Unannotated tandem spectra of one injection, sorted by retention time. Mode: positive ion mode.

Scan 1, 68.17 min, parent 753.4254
{"mz": [361.3390, 379.3458, 641.5909, 695.6705, 696.6826, 697.6332, 698.2943, 734.8331, 735.8035, 736.4866],
 "intensity": [5, 11, 10, 3, 30, 100, 3, 3, 6, 4]}

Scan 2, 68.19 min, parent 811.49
{"mz": [340.1733, 342.0183, 418.4905, 419.4467, 435.4814, 436.5026, 437.4933, 792.8123, 794.0446, 794.6577],
 "intensity": [19, 6, 33, 45, 100, 47, 96, 7, 31, 27]}

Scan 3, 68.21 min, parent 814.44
{"mz": [184.0296, 476.4159, 502.4522, 543.4537, 547.5344, 629.6931, 795.8742, 796.8654, 797.7396, 814.4301],
 "intensity": [26, 11, 6, 7, 6, 23, 20, 19, 16, 100]}

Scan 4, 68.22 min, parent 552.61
{"mz": [297.3666, 533.6505, 534.6638, 535.6448],
 "intensity": [13, 76, 100, 24]}

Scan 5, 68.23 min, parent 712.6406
{"mz": [439.4437, 467.4552, 495.4865, 523.5040],
 "intensity": [50, 94, 100, 5]}

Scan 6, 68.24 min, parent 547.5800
{"mz": [151.1520, 165.1599, 306.3748, 307.3171, 379.3102, 393.4569, 407.4033, 435.5289, 529.6390, 530.6046],
 "intensity": [19, 10, 19, 12, 9, 11, 12, 11, 100, 42]}

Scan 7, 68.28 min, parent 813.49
{"mz": [184.0875, 341.9761, 417.4440, 435.4864, 436.4835, 437.4741, 438.4853, 794.9922, 795.8595, 796.5994],
 "intensity": [100, 14, 15, 21, 41, 85, 16, 45, 84, 36]}

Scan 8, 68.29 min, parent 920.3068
{"mz": [147.0655, 149.0447, 184.0731, 207.0322, 209.0114, 221.0841, 225.0427, 239.0946, 281.0507, 299.0613],
 "intensity": [17, 59, 9, 27, 8, 100, 82, 33, 49, 36]}

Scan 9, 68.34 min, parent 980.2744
{"mz": [149.0445, 221.0841, 225.0425, 281.0505, 282.0510, 299.0609, 341.0168, 355.0695, 356.0704, 359.0284],
 "intensity": [76, 90, 64, 100, 41, 78, 87, 81, 36, 58]}

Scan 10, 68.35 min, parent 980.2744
{"mz": [149.0446, 221.0840, 225.0426, 281.0505, 285.0090, 299.0611, 341.0169, 355.0693, 359.0278, 415.0356],
 "intensity": [70, 87, 51, 100, 31, 76, 83, 88, 72, 44]}

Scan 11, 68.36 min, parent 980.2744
{"mz": [266.9655, 281.0535, 299.0386, 325.0762, 341.0235, 355.0674, 415.0439, 429.1038, 503.0645, 963.1593],
 "intensity": [9, 67, 12, 7, 35, 44, 9, 100, 87, 10]}

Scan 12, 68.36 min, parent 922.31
{"mz": [149.0446, 207.0320, 221.0839, 222.0842, 223.0806, 225.0425, 239.0944, 281.0505, 299.0612, 552.6068],
 "intensity": [52, 20, 100, 25, 18, 69, 32, 36, 25, 23]}

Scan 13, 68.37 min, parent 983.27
{"mz": [281.0496, 282.0901, 355.0712, 429.0738, 430.0662, 431.0531, 432.1360, 504.1077, 505.0787, 506.0754],
 "intensity": [70, 43, 56, 80, 84, 100, 52, 62, 68, 51]}

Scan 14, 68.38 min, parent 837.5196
{"mz": [445.3975, 463.5045, 652.6187, 696.7880, 725.5661, 778.7041, 781.6494, 818.8518, 819.8182, 820.4990],
 "intensity": [3, 4, 12, 3, 10, 6, 100, 6, 34, 13]}

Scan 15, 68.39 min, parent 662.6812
{"mz": [95.0850, 97.1007, 109.1008, 111.1163, 123.1164, 137.1322, 151.1476, 284.2943, 340.3558, 644.6710],
 "intensity": [92, 51, 100, 49, 80, 33, 26, 33, 41, 98]}

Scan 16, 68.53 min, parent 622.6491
{"mz": [267.2787, 295.2809, 300.3455, 323.3489, 356.4172, 587.7097, 593.7879, 594.7116, 604.7078, 605.6924],
 "intensity": [94, 5, 15, 100, 26, 10, 8, 5, 58, 16]}

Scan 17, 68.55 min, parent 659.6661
{"mz": [281.2385, 295.2202, 323.3055, 351.2929, 365.4043, 393.3647, 421.4918, 449.4290, 623.6769, 641.6782],
 "intensity": [8, 8, 9, 9, 10, 9, 8, 9, 11, 100]}

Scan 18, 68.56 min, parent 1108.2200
{"mz": [296.3305, 297.3340, 298.3373, 536.6024, 552.6072, 553.6103, 554.6133, 555.6161, 556.6187],
 "intensity": [4, 6, 3, 2, 16, 67, 100, 70, 20]}

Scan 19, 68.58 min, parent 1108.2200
{"mz": [553.2476, 554.0923, 554.7486, 555.5056, 556.5358],
 "intensity": [36, 100, 76, 53, 10]}

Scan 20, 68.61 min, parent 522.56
{"mz": [504.5620, 505.5211],
 "intensity": [100, 52]}

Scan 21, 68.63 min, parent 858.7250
{"mz": [184.0376, 620.6829, 717.7654, 839.9639, 840.9156],
 "intensity": [100, 3, 23, 3, 12]}

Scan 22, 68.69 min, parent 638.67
{"mz": [145.0736, 158.0598, 173.1201, 201.1167, 219.1712, 243.1983, 602.8792, 603.8120, 620.7183, 621.8101],
 "intensity": [8, 9, 31, 100, 10, 6, 4, 6, 21, 39]}

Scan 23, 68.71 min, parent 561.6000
{"mz": [165.1590, 309.2899, 339.4147, 365.3879, 393.4219, 407.4237, 421.4487, 435.4376, 505.5477, 543.5843],
 "intensity": [15, 13, 17, 15, 16, 14, 13, 16, 15, 100]}

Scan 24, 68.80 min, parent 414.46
{"mz": [358.4263, 359.0983],
 "intensity": [100, 2]}

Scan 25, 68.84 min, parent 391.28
{"mz": [71.0899, 113.0995, 148.9851, 167.0859, 260.9969, 279.1432],
 "intensity": [15, 29, 100, 20, 14, 90]}

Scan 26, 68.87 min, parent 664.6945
{"mz": [167.1363, 552.3755, 590.6518, 607.6368, 608.4497, 611.6648, 628.8090, 629.7242, 646.7448, 647.7109],
 "intensity": [3, 6, 5, 7, 42, 12, 5, 100, 24, 34]}

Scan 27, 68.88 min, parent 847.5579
{"mz": [184.1430, 321.9777, 473.5178, 491.5590, 662.6677, 786.9565, 813.0935, 828.9194, 829.9614, 830.7828],
 "intensity": [3, 15, 68, 100, 10, 2, 3, 7, 10, 12]}

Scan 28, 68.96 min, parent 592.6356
{"mz": [574.7304],
 "intensity": [100]}

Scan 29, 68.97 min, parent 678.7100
{"mz": [323.3933, 356.4391, 379.4407, 594.7665, 618.6846, 642.8151, 643.7751, 649.7948, 660.8268, 661.7567],
 "intensity": [13, 6, 5, 59, 5, 6, 20, 6, 100, 76]}

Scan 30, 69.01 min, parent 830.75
{"mz": [184.0423, 592.6026, 645.7002, 689.7264, 770.7845, 772.9432, 794.8214, 812.8233, 813.7545],
 "intensity": [100, 2, 5, 16, 4, 3, 6, 38, 7]}

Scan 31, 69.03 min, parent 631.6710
{"mz": [151.1127, 165.1443, 193.1550, 310.3307, 573.6850, 595.5936, 612.6575, 613.6841, 614.6114, 631.6795],
 "intensity": [7, 4, 8, 8, 6, 5, 18, 100, 10, 68]}

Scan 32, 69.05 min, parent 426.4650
{"mz": [324.3615, 338.3773, 339.3850, 340.3928, 356.3880, 382.4402, 426.4657],
 "intensity": [3, 87, 7, 7, 65, 4, 100]}

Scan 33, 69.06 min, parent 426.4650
{"mz": [339.4158, 356.4143],
 "intensity": [100, 99]}

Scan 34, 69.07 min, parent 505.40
{"mz": [109.1264, 151.1732, 193.2087, 267.2516, 283.3181, 325.2898, 379.4062, 447.4793, 486.5105, 487.5782],
 "intensity": [6, 9, 9, 5, 4, 4, 4, 4, 4, 100]}

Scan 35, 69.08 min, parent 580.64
{"mz": [300.3723, 325.3951, 328.3881, 342.3363, 370.4073, 561.7492, 562.7123, 563.6659],
 "intensity": [100, 4, 7, 11, 6, 15, 78, 93]}

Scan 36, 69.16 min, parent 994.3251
{"mz": [147.0653, 149.0445, 207.0322, 221.0839, 225.0426, 239.0947, 281.0505, 295.1026, 299.0613, 355.0697],
 "intensity": [12, 42, 24, 100, 72, 32, 41, 16, 30, 13]}

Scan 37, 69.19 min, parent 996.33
{"mz": [147.0655, 149.0443, 207.0318, 221.0838, 222.0836, 225.0425, 239.0944, 281.0512, 282.0499, 299.0627],
 "intensity": [18, 59, 21, 100, 17, 62, 32, 30, 15, 22]}

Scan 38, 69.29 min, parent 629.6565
{"mz": [167.1008, 191.1691, 233.2592, 377.2349, 517.4837, 571.6011, 573.5916, 611.0568, 611.6896, 612.6343],
 "intensity": [9, 11, 4, 5, 4, 9, 4, 7, 100, 8]}

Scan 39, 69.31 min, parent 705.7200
{"mz": [184.0681, 631.8764, 645.8124, 649.5912, 669.7902, 670.8107, 677.9786, 686.9880, 687.8482, 688.7983],
 "intensity": [3, 2, 5, 3, 10, 6, 3, 8, 100, 28]}

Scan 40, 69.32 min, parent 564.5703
{"mz": [270.2789, 282.3152, 298.3098, 299.3129, 326.3414],
 "intensity": [2, 13, 100, 3, 14]}

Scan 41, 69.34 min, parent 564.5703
{"mz": [298.3634, 298.9659, 308.3716, 326.3770],
 "intensity": [100, 3, 7, 24]}

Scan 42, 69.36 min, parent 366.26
{"mz": [111.9476, 134.8812, 137.0895, 166.2037, 191.1178, 197.0598, 320.2981, 330.9912, 350.1084, 357.9289],
 "intensity": [28, 29, 39, 31, 29, 100, 36, 32, 30, 31]}

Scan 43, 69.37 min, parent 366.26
{"mz": [109.1393, 308.1748, 309.2208, 310.2880, 311.2625, 331.2410, 338.6916, 339.9387, 348.2526, 349.2144],
 "intensity": [21, 21, 39, 23, 21, 29, 21, 28, 100, 74]}

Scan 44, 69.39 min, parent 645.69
{"mz": [393.4231, 477.4489, 519.6168, 561.5580, 571.6301, 587.6761, 589.7291, 603.7241, 609.7318, 627.6693],
 "intensity": [5, 5, 6, 7, 4, 10, 5, 6, 6, 100]}

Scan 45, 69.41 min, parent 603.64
{"mz": [151.1112, 165.1405, 265.1791, 321.2772, 519.5567, 545.5670, 567.5783, 584.6846, 585.6267, 586.5925],
 "intensity": [7, 9, 21, 7, 7, 18, 7, 9, 100, 12]}

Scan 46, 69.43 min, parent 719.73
{"mz": [184.0854, 578.6061, 659.7476, 663.7401, 683.7410, 684.8552, 685.9649, 691.6846, 701.7483, 702.7802],
 "intensity": [6, 9, 6, 13, 17, 12, 5, 5, 100, 40]}

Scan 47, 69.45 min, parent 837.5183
{"mz": [340.0208, 445.5038, 462.3999, 463.5057, 780.8599, 820.4207],
 "intensity": [13, 63, 3, 100, 2, 19]}

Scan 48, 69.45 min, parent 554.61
{"mz": [296.3311, 297.3344, 298.3376, 300.3258, 301.3291, 535.6004, 536.6042, 554.6138],
 "intensity": [24, 33, 4, 3, 3, 19, 5, 100]}

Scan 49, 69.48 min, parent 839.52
{"mz": [340.0226, 445.4886, 446.4798, 447.4907, 463.4968, 464.5394, 465.4907, 792.6398, 821.8469, 822.5201],
 "intensity": [16, 45, 32, 54, 87, 57, 100, 27, 26, 28]}

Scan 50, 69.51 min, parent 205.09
{"mz": [121.1045, 149.1331, 164.9328, 187.8026],
 "intensity": [52, 100, 56, 55]}

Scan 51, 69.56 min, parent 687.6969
{"mz": [95.0851, 97.1007, 109.1008, 111.1165, 123.1166, 137.1323, 151.1478, 165.1635, 183.1378, 687.7006],
 "intensity": [67, 49, 100, 42, 99, 84, 44, 30, 27, 98]}

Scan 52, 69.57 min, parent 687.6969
{"mz": [435.4477, 477.4832, 491.5045, 505.5115, 519.5591, 547.5795, 561.6545, 603.7277, 651.7944, 669.7755],
 "intensity": [9, 10, 10, 10, 12, 10, 9, 10, 10, 100]}

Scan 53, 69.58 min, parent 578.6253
{"mz": [95.0850, 266.2837, 294.3151, 296.3304, 322.3466, 324.3622, 328.3570, 350.3763, 560.6124, 561.6155],
 "intensity": [11, 11, 84, 17, 21, 75, 13, 11, 100, 31]}

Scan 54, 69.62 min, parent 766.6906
{"mz": [467.4044, 493.4415, 495.4486, 507.4526, 509.4601, 521.4600, 523.4766, 549.4913, 577.5421, 749.7842],
 "intensity": [49, 41, 100, 6, 10, 94, 34, 29, 18, 14]}

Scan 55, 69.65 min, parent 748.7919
{"mz": [184.0443, 364.3878, 385.2817, 607.6459, 688.8167, 692.7455, 712.7935, 713.7408, 730.7700, 731.7640],
 "intensity": [19, 20, 7, 6, 5, 8, 9, 5, 100, 55]}

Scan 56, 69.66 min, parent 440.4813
{"mz": [244.2534, 254.2543, 272.3090, 310.3555, 311.3306, 328.3644, 338.4009, 339.3855, 356.4084, 440.4782],
 "intensity": [100, 13, 12, 44, 19, 49, 21, 11, 23, 52]}

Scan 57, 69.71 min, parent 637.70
{"mz": [259.2060, 300.3254, 301.3285, 356.3873, 357.3891, 567.6201, 581.2395, 591.6255, 619.6424, 637.7017],
 "intensity": [3, 4, 3, 1, 1, 1, 2, 12, 2, 100]}

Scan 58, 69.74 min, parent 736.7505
{"mz": [281.2945, 299.2800, 327.3538, 369.2431, 383.3937, 673.7734, 681.6386, 701.5991, 718.8896, 719.7781],
 "intensity": [9, 9, 12, 11, 8, 100, 12, 46, 48, 88]}

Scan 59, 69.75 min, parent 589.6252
{"mz": [151.1157, 193.1589, 393.3539, 407.3961, 421.4078, 435.4855, 463.5073, 477.5024, 505.5522, 571.5820],
 "intensity": [14, 10, 12, 11, 11, 11, 10, 10, 13, 100]}

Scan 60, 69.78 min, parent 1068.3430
{"mz": [147.0651, 149.0445, 207.0320, 221.0838, 225.0425, 239.0943, 281.0503, 295.1023, 299.0609, 355.0692],
 "intensity": [14, 47, 25, 100, 73, 31, 41, 15, 30, 12]}

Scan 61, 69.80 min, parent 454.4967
{"mz": [216.2317, 282.3150, 283.3228, 284.3307, 300.3254, 410.4703, 454.4974],
 "intensity": [26, 62, 5, 36, 100, 3, 34]}

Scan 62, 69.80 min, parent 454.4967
{"mz": [216.2173, 282.3292, 283.3163, 284.3165, 300.3427, 399.1474, 410.4854],
 "intensity": [46, 70, 32, 45, 100, 3, 8]}

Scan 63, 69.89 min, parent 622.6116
{"mz": [300.3651, 323.3755, 324.3865, 356.4299, 370.4169, 591.7352, 592.7443, 603.7017, 604.7725, 605.7535],
 "intensity": [32, 30, 13, 17, 77, 43, 19, 11, 100, 88]}

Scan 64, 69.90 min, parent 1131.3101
{"mz": [355.0497, 356.0884, 357.0551, 429.0597, 430.0724, 431.0812, 552.6409, 553.6552, 578.6705, 579.6791],
 "intensity": [84, 56, 44, 78, 73, 58, 89, 80, 100, 93]}

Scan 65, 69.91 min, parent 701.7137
{"mz": [323.2743, 337.2921, 351.3597, 365.3450, 393.3293, 407.3850, 435.4082, 533.4645, 665.7135, 683.7198],
 "intensity": [9, 7, 7, 8, 8, 8, 8, 7, 10, 100]}

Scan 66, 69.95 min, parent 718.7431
{"mz": [577.5464, 662.7816, 682.7566, 683.7374, 700.7548, 701.7444],
 "intensity": [3, 5, 3, 9, 26, 100]}

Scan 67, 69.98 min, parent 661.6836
{"mz": [95.0850, 97.1006, 109.1007, 111.1164, 121.1008, 123.1165, 137.1320, 149.1321, 163.1477, 643.6741],
 "intensity": [84, 84, 100, 74, 41, 100, 50, 39, 37, 63]}

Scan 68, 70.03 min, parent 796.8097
{"mz": [495.3665, 655.5937, 684.6328, 695.7173, 713.8290, 739.7255, 740.6795, 777.8126, 778.8046, 779.6906],
 "intensity": [7, 17, 9, 9, 6, 22, 100, 7, 31, 8]}

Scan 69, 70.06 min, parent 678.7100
{"mz": [109.1009, 123.1165, 155.1178, 323.3302, 352.3904, 354.3719, 356.3875, 565.6102, 660.6996, 678.7102],
 "intensity": [1, 1, 1, 24, 1, 2, 3, 1, 8, 100]}

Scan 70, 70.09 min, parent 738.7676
{"mz": [631.7839, 650.8494, 673.9471, 675.8770, 680.8510, 682.8398, 685.9475, 703.7535, 720.8478, 721.8845],
 "intensity": [19, 12, 17, 20, 14, 13, 16, 35, 100, 56]}

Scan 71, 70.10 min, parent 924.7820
{"mz": [467.4009, 491.3959, 493.4349, 509.4127, 577.5836, 593.5825, 737.7341, 747.7156, 748.7333, 765.7802],
 "intensity": [100, 27, 31, 62, 65, 43, 40, 20, 59, 26]}

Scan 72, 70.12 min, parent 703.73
{"mz": [184.0740, 627.7151, 629.7520, 645.7997, 647.6172, 661.7795, 667.7632, 684.9210, 685.8092, 686.7558],
 "intensity": [6, 3, 3, 6, 6, 5, 19, 8, 100, 5]}

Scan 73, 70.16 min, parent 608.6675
{"mz": [139.1246, 153.1492, 352.4319, 370.4345, 576.7679, 590.7216, 591.7019],
 "intensity": [3, 4, 3, 36, 3, 25, 100]}

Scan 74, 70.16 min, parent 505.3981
{"mz": [95.0849, 97.1007, 109.1000, 111.1165, 123.1165, 127.1103, 137.1323, 151.1475, 165.1647, 193.1541],
 "intensity": [86, 82, 74, 56, 100, 30, 56, 60, 32, 30]}

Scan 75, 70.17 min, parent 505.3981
{"mz": [123.0968, 151.1688, 165.2066, 351.4083, 379.4619, 417.4350, 421.4259, 445.4934, 487.0268, 487.7274],
 "intensity": [10, 26, 7, 7, 10, 7, 8, 6, 15, 100]}

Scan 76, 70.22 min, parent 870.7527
{"mz": [549.5683, 571.5688, 573.5696, 575.5642, 597.5659, 599.5664, 603.6193, 625.6209, 835.7922, 853.7789],
 "intensity": [3, 7, 21, 24, 33, 10, 5, 3, 10, 100]}

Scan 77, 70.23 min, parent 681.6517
{"mz": [173.1076, 201.1149, 219.1620, 243.1624, 356.4301, 625.7261, 646.7327, 662.8419, 663.7885, 664.7686],
 "intensity": [26, 100, 9, 10, 21, 11, 8, 16, 23, 38]}

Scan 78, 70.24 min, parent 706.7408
{"mz": [167.1459, 622.7292, 623.7311, 633.7950, 654.7339, 672.7256, 688.9830, 689.8865, 690.7444],
 "intensity": [2, 4, 4, 3, 13, 100, 3, 14, 28]}

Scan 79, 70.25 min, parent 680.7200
{"mz": [173.0850, 201.1158, 323.3397, 324.3342, 356.3857, 624.7117, 645.6853, 661.7746, 662.7422, 663.7037],
 "intensity": [19, 71, 15, 19, 36, 25, 15, 28, 52, 100]}

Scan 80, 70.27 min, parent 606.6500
{"mz": [284.3326, 294.2336, 296.3556, 300.3368, 338.3876, 352.4104, 356.3879, 587.7201, 588.6793, 589.6604],
 "intensity": [7, 8, 8, 89, 9, 13, 100, 15, 98, 36]}

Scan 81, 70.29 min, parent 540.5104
{"mz": [494.6536, 522.6569],
 "intensity": [100, 40]}

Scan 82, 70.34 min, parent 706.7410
{"mz": [167.1278, 622.7275, 632.8033, 653.7097, 670.8715, 671.7239, 688.7120, 689.7120],
 "intensity": [3, 3, 4, 14, 4, 100, 12, 33]}

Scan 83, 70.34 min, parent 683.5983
{"mz": [115.0209, 143.0159, 161.0265, 201.1271, 202.1304, 552.6072],
 "intensity": [41, 100, 6, 5, 3, 8]}

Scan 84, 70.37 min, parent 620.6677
{"mz": [284.2942, 284.3289, 312.3253, 340.3568, 620.6689],
 "intensity": [7, 1, 4, 11, 100]}

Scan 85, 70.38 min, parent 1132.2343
{"mz": [296.3308, 297.3343, 324.3623, 552.6076, 553.6107, 554.6135, 562.6280, 580.6385, 581.6417, 582.6445],
 "intensity": [12, 4, 3, 100, 72, 12, 3, 100, 78, 15]}

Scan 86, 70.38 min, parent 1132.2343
{"mz": [552.8112, 553.6144, 554.6021, 580.8609, 581.5949, 582.5497],
 "intensity": [96, 44, 3, 100, 50, 3]}

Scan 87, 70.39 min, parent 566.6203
{"mz": [254.2839, 282.3151, 296.3308, 300.3257, 310.3464, 324.3621, 338.3775, 352.3933, 548.6119, 566.6222],
 "intensity": [4, 14, 2, 2, 3, 2, 1, 3, 6, 100]}

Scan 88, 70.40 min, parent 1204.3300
{"mz": [281.0682, 341.0146, 355.0901, 356.0678, 429.0923, 430.0933, 431.0604, 503.1671, 623.8422, 624.8062],
 "intensity": [46, 44, 80, 31, 100, 64, 65, 44, 40, 34]}

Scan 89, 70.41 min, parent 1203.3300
{"mz": [281.0201, 340.9856, 355.0641, 429.1169, 430.0703, 503.1454, 580.7322, 581.7325, 622.7701, 623.7634],
 "intensity": [42, 35, 67, 100, 58, 52, 38, 39, 88, 97]}

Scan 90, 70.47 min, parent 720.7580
{"mz": [325.3516, 353.3323, 367.3333, 381.3444, 395.4528, 451.3395, 685.7692, 702.1251, 702.9748, 703.7673],
 "intensity": [6, 5, 5, 5, 5, 5, 33, 9, 42, 100]}

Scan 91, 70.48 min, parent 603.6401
{"mz": [165.1555, 351.3899, 379.4160, 407.4800, 421.4727, 491.5512, 519.5717, 533.6096, 547.7363, 585.7112],
 "intensity": [14, 12, 12, 13, 12, 12, 15, 12, 16, 100]}

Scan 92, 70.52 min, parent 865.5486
{"mz": [339.9647, 473.4781, 490.1555, 491.4835, 847.0886, 847.8524, 848.6099],
 "intensity": [12, 65, 3, 100, 5, 7, 10]}

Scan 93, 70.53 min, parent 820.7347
{"mz": [521.4943, 523.5154, 547.5645, 549.4930, 575.5371, 577.5439, 603.5391, 803.7530],
 "intensity": [52, 3, 22, 100, 34, 4, 4, 21]}

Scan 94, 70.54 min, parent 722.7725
{"mz": [646.9600, 647.7904, 667.7751, 669.8522, 687.1659, 687.8403, 703.9789, 704.9948, 705.8551],
 "intensity": [3, 9, 2, 18, 5, 54, 4, 26, 100]}

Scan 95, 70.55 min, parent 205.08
{"mz": [95.8592, 117.1219, 123.1189, 135.1158, 149.1320, 186.1083],
 "intensity": [49, 55, 53, 100, 89, 50]}

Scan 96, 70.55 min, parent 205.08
{"mz": [135.1107, 149.0150, 163.1485, 164.0498],
 "intensity": [10, 100, 9, 13]}

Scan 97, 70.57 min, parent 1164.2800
{"mz": [580.8154, 581.8487, 582.7720, 583.6962, 584.6765],
 "intensity": [16, 69, 100, 65, 16]}

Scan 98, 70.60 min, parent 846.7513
{"mz": [547.5438, 549.5410, 573.5986, 575.5688, 577.5472, 601.5863, 603.5944, 811.8560, 829.2071, 829.8605],
 "intensity": [60, 15, 8, 100, 2, 12, 4, 3, 3, 29]}

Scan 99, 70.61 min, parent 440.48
{"mz": [286.3154, 300.3377, 300.9960, 328.3823, 329.0693, 356.4336, 370.4422, 384.4401],
 "intensity": [2, 100, 3, 66, 2, 67, 3, 6]}

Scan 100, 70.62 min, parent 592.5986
{"mz": [270.3320, 282.3476, 298.3651, 326.3897, 336.4186, 338.4084, 354.4128, 364.4294, 382.4452, 574.6945],
 "intensity": [43, 7, 79, 100, 11, 10, 85, 6, 19, 3]}

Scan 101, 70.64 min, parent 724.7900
{"mz": [364.2760, 669.6459, 688.9012, 689.8091, 706.8425, 707.8305],
 "intensity": [5, 3, 11, 21, 100, 8]}

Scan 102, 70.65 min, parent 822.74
{"mz": [522.5197, 523.5286, 524.5256, 548.5317, 549.5651, 550.5640, 551.5455, 576.5690, 577.5636, 805.8383],
 "intensity": [41, 46, 17, 32, 60, 83, 100, 32, 52, 36]}

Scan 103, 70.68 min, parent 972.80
{"mz": [623.5513, 625.5403, 627.5639, 629.5657, 649.5802, 651.5580, 653.5646, 673.5225, 699.5416, 955.7924],
 "intensity": [16, 68, 100, 9, 11, 29, 15, 14, 12, 97]}

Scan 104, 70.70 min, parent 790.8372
{"mz": [492.5897, 605.6504, 649.7431, 755.0664, 772.0381, 772.9380, 773.8757],
 "intensity": [5, 100, 3, 2, 2, 26, 16]}

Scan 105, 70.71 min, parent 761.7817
{"mz": [124.9994, 184.0729, 185.0764],
 "intensity": [3, 100, 13]}

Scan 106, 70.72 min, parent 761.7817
{"mz": [184.0216, 185.0956, 701.9152, 705.7390, 715.9441, 725.8089, 726.8794, 727.9349, 743.7805, 744.8047],
 "intensity": [38, 7, 5, 7, 4, 17, 10, 6, 100, 32]}

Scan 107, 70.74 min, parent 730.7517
{"mz": [478.5007, 520.5248, 548.5555, 562.6074, 590.6787, 604.6304, 646.7288, 674.7539, 694.7961, 712.7410],
 "intensity": [5, 5, 6, 6, 7, 5, 7, 6, 12, 100]}

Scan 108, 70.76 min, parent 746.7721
{"mz": [184.1390, 604.7347, 605.6424, 686.8756, 704.8597, 710.7576, 711.7377, 728.2312, 728.8529, 729.7871],
 "intensity": [7, 4, 20, 4, 4, 9, 7, 6, 100, 37]}

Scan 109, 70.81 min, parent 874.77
{"mz": [574.5677, 575.6086, 576.6011, 577.5518, 599.5861, 600.5981, 601.5637, 839.8400, 857.1436, 857.8456],
 "intensity": [4, 13, 30, 31, 7, 23, 30, 7, 14, 100]}

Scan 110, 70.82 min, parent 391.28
{"mz": [71.1023, 113.0738, 148.9806, 166.9967, 261.0942, 279.1333, 373.3616],
 "intensity": [12, 25, 100, 19, 12, 85, 5]}

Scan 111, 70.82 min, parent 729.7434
{"mz": [95.0850, 97.1007, 109.1009, 111.1164, 123.1166, 137.1322, 151.1479, 165.1634, 183.1376, 711.7366],
 "intensity": [69, 48, 99, 50, 100, 81, 54, 32, 37, 36]}

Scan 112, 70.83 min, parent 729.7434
{"mz": [379.3097, 435.3635, 477.4468, 505.4977, 519.5967, 533.5869, 547.5403, 645.6193, 693.7771, 711.7603],
 "intensity": [7, 7, 8, 8, 8, 7, 9, 8, 11, 100]}

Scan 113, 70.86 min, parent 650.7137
{"mz": [139.1831, 295.3529, 300.3376, 323.3322, 356.4013, 368.3658, 398.4020, 632.8524, 633.7090],
 "intensity": [3, 8, 6, 8, 8, 7, 3, 33, 100]}

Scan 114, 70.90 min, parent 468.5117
{"mz": [282.3148, 338.3773, 339.3853, 340.3930, 356.3879, 412.4505, 424.4866, 468.5124],
 "intensity": [6, 72, 3, 35, 100, 12, 4, 42]}

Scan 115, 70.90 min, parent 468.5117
{"mz": [272.3110, 300.3749, 339.4190, 341.2464],
 "intensity": [7, 3, 100, 2]}

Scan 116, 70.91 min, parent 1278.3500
{"mz": [281.0423, 355.0504, 356.0528, 357.0142, 429.0614, 430.1188, 431.1210, 503.0760, 504.0965, 505.1697],
 "intensity": [54, 100, 43, 35, 84, 48, 30, 56, 29, 28]}

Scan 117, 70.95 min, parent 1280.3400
{"mz": [281.0853, 355.0707, 356.0418, 357.1930, 429.1682, 430.1356, 431.1326, 504.1902, 505.1852, 1280.3223],
 "intensity": [43, 100, 46, 75, 73, 58, 48, 27, 53, 31]}

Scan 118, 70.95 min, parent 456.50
{"mz": [300.3253, 301.3285, 302.3317, 311.3489, 312.3531, 339.3819, 340.3853, 410.4613, 456.5016],
 "intensity": [25, 100, 88, 4, 3, 4, 5, 3, 9]}

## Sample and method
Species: Homo sapiens
MS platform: LTQ Orbitrap Velos
Sample: method: lipidomics, positive mode, HSS T3 column, LTQ Orbitrap Velos; time: 24 h; extract: MPLEx chloroform phase (lipids); material: primary human microvascular endothelial cells; treatment: mock infection
Dataset: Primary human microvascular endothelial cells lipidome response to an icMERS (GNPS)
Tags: omics, lipidomics, MERS-CoV
Repository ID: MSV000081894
